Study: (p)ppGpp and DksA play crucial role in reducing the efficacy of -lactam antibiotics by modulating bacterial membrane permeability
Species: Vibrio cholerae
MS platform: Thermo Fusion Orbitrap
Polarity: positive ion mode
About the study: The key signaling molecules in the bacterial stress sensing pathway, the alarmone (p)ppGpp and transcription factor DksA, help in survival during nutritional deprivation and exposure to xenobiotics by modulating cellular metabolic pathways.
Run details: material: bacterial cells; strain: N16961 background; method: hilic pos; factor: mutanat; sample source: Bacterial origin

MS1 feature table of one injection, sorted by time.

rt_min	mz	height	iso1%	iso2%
1.34	540.330	4.1e4	-	-
1.34	645.937	4.0e4	-	-
1.34	209.138	3.8e4	-	-
1.34	344.228	3.8e4	-	-
1.34	692.406	3.5e4	-	-
1.34	760.461	3.5e4	-	-
1.34	468.272	3.3e4	-	-
1.34	496.304	2.7e4	-	-
1.34	738.448	2.6e4	90	-
1.34	316.176	2.5e4	-	-
1.34	362.759	2.5e4	-	-
1.34	648.380	2.3e4	-	-
1.34	604.354	2.3e4	-	-
1.34	428.277	2.1e4	-	-
1.34	315.134	2.0e4	-	-
1.34	279.171	1.8e4	-	-
1.34	277.264	1.7e4	-	-
1.34	226.180	1.2e4	-	-
1.37	584.356	4.9e4	74	-
1.37	388.254	4.8e4	-	-
1.37	512.215	4.6e4	-	-
1.37	300.202	3.2e4	-	-
1.37	504.850	2.9e4	-	-
1.37	514.231	2.6e4	-	-
1.37	274.331	2.1e4	-	-
1.37	214.253	2.0e4	-	-
1.40	624.481	4.8e4	-	-
1.43	181.028	6.2e4	-	-
1.43	165.051	5.1e4	-	-
1.43	470.370	4.2e4	-	-
1.43	475.326	3.2e4	-	-
1.43	239.149	3.2e4	-	-
1.43	362.242	3.0e4	-	-
1.43	277.105	2.5e4	-	-
1.43	583.454	2.3e4	-	-
1.43	249.157	2.2e4	-	-
1.43	588.410	2.1e4	-	-
1.43	218.943	2.0e4	-	-
1.43	186.160	1.8e4	-	-
1.43	120.966	1.2e4	-	-
